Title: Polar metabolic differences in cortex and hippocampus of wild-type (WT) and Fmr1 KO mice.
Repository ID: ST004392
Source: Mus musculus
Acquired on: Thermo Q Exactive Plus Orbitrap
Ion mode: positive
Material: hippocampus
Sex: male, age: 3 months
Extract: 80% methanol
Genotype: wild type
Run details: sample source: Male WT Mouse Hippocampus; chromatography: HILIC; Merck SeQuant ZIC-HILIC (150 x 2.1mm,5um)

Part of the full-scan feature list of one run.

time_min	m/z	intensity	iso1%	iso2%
11.65	715.870	4.4e5	-	-
11.65	765.412	4.4e5	-	-
11.65	792.461	4.2e5	-	-
11.65	634.201	4.0e5	-	-
11.65	792.820	3.7e5	-	-
11.65	742.564	3.6e5	-	-
11.65	795.501	3.4e5	-	-
11.65	653.030	3.0e5	-	-
11.65	358.030	2.4e5	-	-
11.65	696.123	2.3e5	-	-
11.65	840.350	2.1e5	-	-
11.65	739.632	2.0e5	-	-
11.65	932.721	1.9e5	-	-
11.65	243.026	1.4e5	-	-
11.68	693.687	7.6e5	-	-
11.68	652.912	7.1e5	-	-
11.68	765.171	4.7e5	-	-
11.68	362.985	4.6e5	-	-
11.68	768.170	3.6e5	-	-
11.68	652.971	3.6e5	-	-
11.68	795.425	2.9e5	-	-
11.68	742.631	2.8e5	-	-
11.68	675.151	2.0e5	-	-
11.68	739.164	1.4e5	-	-
11.70	386.061	2.1e5	-	-
11.70	716.258	1.9e5	-	-
11.72	742.430	3.1e5	-	-
11.72	696.092	2.8e5	-	-
11.72	932.827	2.0e5	-	-
11.72	694.407	1.6e5	-	-
11.75	340.019	3.5e5	-	-
11.75	675.061	2.5e5	-	-
11.77	406.145	3.0e5	-	-
11.77	934.165	2.1e5	-	-
11.80	340.063	4.6e5	-	-
11.80	672.577	2.2e5	-	-
11.80	884.419	2.1e5	-	-
11.80	310.087	1.1e5	-	-
11.82	884.840	4.0e5	-	-
11.82	742.698	1.9e5	-	-
11.82	840.599	1.8e5	-	-
11.84	934.108	4.6e5	-	-
11.84	672.758	3.1e5	-	-
11.84	884.947	2.3e5	-	-
11.84	932.942	2.1e5	-	-
11.84	306.075	1.9e5	-	-
11.84	932.775	1.4e5	-	-
11.87	189.135	2.2e5	-	-
11.89	840.548	2.7e5	-	-
11.92	792.783	1.7e5	-	-
11.92	885.000	1.6e5	-	-
11.92	545.966	1.6e5	-	-
11.97	405.009	1.4e5	-	-
11.97	148.060	1.2e5	-	-
11.97	883.839	9.5e4	-	-
11.97	545.981	7.3e4	-	-
11.99	372.035	1.4e5	-	-
12.01	250.038	1.6e5	-	-
12.01	716.030	1.6e5	-	-
12.01	90.055	1.3e5	-	-
12.04	840.499	2.8e5	-	-
12.04	659.902	1.1e5	-	-
12.06	964.731	1.1e5	-	-
12.09	152.057	1.3e5	-	-
12.11	140.143	1.1e5	-	-
12.11	933.389	9.4e4	-	-
12.14	716.097	2.5e5	-	-
12.14	284.197	1.1e5	-	-
12.16	715.059	1.3e5	-	-
12.16	987.641	1.3e5	-	-
12.21	840.452	1.5e5	-	-
12.21	765.341	1.2e5	-	-
12.23	330.073	2.3e5	-	-
12.23	203.150	1.5e5	-	-
12.23	142.948	1.5e5	-	-
12.26	325.160	2.5e5	-	-
12.28	190.107	9.5e4	-	-
12.28	131.118	8.7e4	-	-
12.31	146.980	2.4e5	-	-
12.31	884.419	1.9e5	-	-
12.33	765.272	2.5e5	-	-
12.33	884.946	2.1e5	-	-
12.33	840.349	1.1e5	-	-
12.33	129.055	1.0e5	-	-
12.38	693.622	2.3e5	-	-
12.40	840.601	1.5e5	-	-
12.40	792.744	1.3e5	-	-
12.43	714.641	2.4e5	-	-
12.43	672.756	1.2e5	-	-
12.43	693.062	8.9e4	-	-
12.45	884.787	3.7e5	-	-
12.45	714.808	2.3e5	-	-
12.45	693.718	1.2e5	-	-
12.48	933.997	4.6e5	-	-
12.48	987.523	1.1e5	-	-
12.48	200.139	8.5e4	-	-
12.50	232.165	4.6e5	-	-
12.50	932.719	2.0e5	-	-
12.52	884.629	6.0e5	-	-
12.52	884.682	5.0e5	-	-
12.52	714.725	2.1e5	-	-
12.52	130.091	1.2e5	-	-
12.52	210.108	1.1e5	-	-
12.52	101.108	9.9e4	-	-
12.55	988.997	3.0e5	-	-
12.55	934.219	2.9e5	-	-
12.55	360.032	1.9e5	-	-
12.55	147.108	1.6e5	-	-
12.55	693.687	1.4e5	-	-
12.55	130.082	1.2e5	-	-
12.55	128.071	1.1e5	-	-
12.55	247.178	1.0e5	-	-
12.55	120.102	8.7e4	-	-
12.57	933.663	7.0e5	-	-
12.57	932.942	1.4e5	159	-
12.57	659.977	1.0e5	-	-
12.57	117.102	9.2e4	-	-
12.60	358.200	4.9e5	-	-
12.60	191.077	3.6e5	-	-
12.60	672.727	2.6e5	-	-
12.60	112.076	1.5e5	-	-
12.60	276.071	1.2e5	-	-
12.62	933.719	7.1e5	-	-
12.62	218.186	6.0e5	-	-
12.62	304.066	4.0e5	-	-
12.62	367.134	3.5e5	-	-
12.62	840.448	2.7e5	-	-
12.62	366.040	1.4e5	-	-
12.62	987.583	1.4e5	-	-
12.62	194.045	9.7e4	-	-
12.64	255.097	2.4e5	-	-
12.64	130.081	1.3e5	-	-
12.64	885.052	1.3e5	-	-
12.67	323.080	2.8e5	-	-
12.67	148.110	1.9e5	-	-
12.67	714.558	1.8e5	-	-
12.67	286.055	1.3e5	-	-
12.67	173.128	1.2e5	-	-
12.67	388.342	9.5e4	-	-
12.67	150.027	8.6e4	-	-
12.69	174.124	1.9e5	-	-
12.69	659.748	1.2e5	-	-
12.69	652.912	1.1e5	-	-
12.72	156.077	4.6e5	-	-
12.72	931.328	1.7e5	-	-
12.72	172.116	7.7e4	-	-
12.74	934.164	2.3e5	-	-
12.74	271.143	1.3e5	-	-
12.74	116.107	9.2e4	-	-
12.77	182.165	8.8e4	-	-
12.77	131.162	7.9e4	-	-
12.79	884.682	3.9e5	-	-
12.79	884.471	2.2e5	-	-
12.79	739.930	1.5e5	-	-
12.79	668.072	1.5e5	-	-
12.81	884.577	4.0e5	-	-
12.81	934.939	1.5e5	-	-
12.81	250.051	1.4e5	-	-
12.81	987.937	1.2e5	-	-
12.81	148.060	7.4e4	-	-
12.81	183.186	7.4e4	-	-
12.84	933.052	1.3e5	-	-
12.86	987.699	1.6e5	-	-
12.86	756.949	1.2e5	-	-
12.86	935.106	9.3e4	-	-
12.89	667.954	1.2e5	-	-
12.89	152.057	9.9e4	-	-
12.89	96.045	9.8e4	-	-
12.89	284.961	9.1e4	-	-
12.89	190.107	9.0e4	-	-
12.89	89.060	8.2e4	-	-
12.94	709.701	2.6e5	-	-
12.94	710.075	1.7e5	-	-
12.94	705.137	1.1e5	-	-
12.96	756.880	1.3e5	-	-
12.98	668.013	2.5e5	-	-
12.98	799.799	2.0e5	-	-
12.98	932.773	1.7e5	-	-
13.01	709.891	2.1e5	-	-
13.01	756.813	1.6e5	-	-
13.03	668.190	1.8e5	-	-
13.03	765.376	1.2e5	-	-
13.06	709.640	1.8e5	-	-
13.08	840.650	2.2e5	-	-
13.08	117.102	7.0e4	-	-
13.10	934.052	4.2e5	-	-
13.10	988.288	3.2e5	-	-
13.10	746.411	2.0e5	-	-
13.10	693.716	1.8e5	-	-
13.10	157.108	1.8e5	-	-
13.10	932.995	1.6e5	-	-
13.10	742.498	8.8e4	-	-
13.13	709.764	2.9e5	-	-
13.13	840.499	2.3e5	-	-
13.13	739.899	1.4e5	-	-
13.13	691.942	1.3e5	-	-
13.13	114.103	1.3e5	-	-
13.13	179.090	1.1e5	-	-
13.15	116.071	6.9e5	-	-
13.15	219.109	6.6e5	-	-
